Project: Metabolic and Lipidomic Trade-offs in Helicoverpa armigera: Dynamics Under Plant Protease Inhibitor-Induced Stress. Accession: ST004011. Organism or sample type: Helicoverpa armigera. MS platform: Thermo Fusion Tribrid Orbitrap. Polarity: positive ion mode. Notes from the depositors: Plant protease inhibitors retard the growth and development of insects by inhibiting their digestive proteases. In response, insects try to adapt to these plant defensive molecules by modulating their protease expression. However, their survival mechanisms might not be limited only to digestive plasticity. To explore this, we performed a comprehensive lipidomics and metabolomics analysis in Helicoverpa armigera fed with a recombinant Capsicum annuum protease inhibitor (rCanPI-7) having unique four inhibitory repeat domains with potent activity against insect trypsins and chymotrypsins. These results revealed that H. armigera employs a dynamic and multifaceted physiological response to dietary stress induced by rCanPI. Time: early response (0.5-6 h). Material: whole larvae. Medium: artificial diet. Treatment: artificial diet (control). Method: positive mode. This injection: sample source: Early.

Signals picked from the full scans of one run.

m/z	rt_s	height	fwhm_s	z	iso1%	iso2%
672.778	1018	4.6e4	108	-	-	-
1018.974	1022	7.2e5	15	1	71	27
1023.929	1022	1.9e5	15	1	75	25
641.838	1022	4.9e4	71	-	-	-
536.802	1022	3.7e4	90	-	-	-
1044.990	1023	4.4e5	16	1	76	32
1071.006	1023	2.6e5	15	1	73	-
1049.945	1023	1.4e5	16	1	74	29
810.750	1023	4.6e4	103	-	-	-
742.762	1023	4.5e4	90	-	-	-
1075.961	1025	5.7e4	18	1	76	-
593.598	1027	9.2e4	97	-	-	-
538.539	1027	7.3e4	116	-	-	-
1085.021	1031	2.8e5	15	1	81	37
664.457	1031	2.1e5	137	-	-	-
707.492	1031	1.4e5	81	-	-	-
1089.976	1031	8.5e4	16	1	93	-
1059.005	1033	4.4e5	15	1	76	29
1111.036	1033	3.5e5	13	1	82	30
565.567	1033	2.3e5	118	-	-	-
1099.036	1033	2.3e5	22	1	76	29
1032.990	1033	1.6e5	16	1	76	26
1063.961	1033	1.2e5	15	1	69	28
898.727	1033	1.1e5	58	1	59	-
1115.992	1033	8.5e4	13	1	66	-
573.850	1033	3.9e4	90	-	-	-
946.725	1033	3.7e4	77	-	-	-
406.329	1034	3.6e5	96	-	-	-
1103.992	1034	5.7e4	27	1	91	37
254.172	1034	5.4e4	101	-	-	-
433.256	1034	4.3e4	81	-	-	-
888.766	1036	7.9e4	93	-	-	-
674.774	1036	5.1e4	107	-	-	-
400.827	1036	4.3e4	84	-	-	-
1014.712	1036	3.8e4	92	-	-	-
1125.052	1038	8.1e4	15	1	83	42
548.828	1038	7.3e4	105	-	-	-
708.495	1038	6.8e4	79	-	-	-
1073.020	1040	1.6e5	26	1	70	-
685.436	1040	1.4e5	77	1	44	-
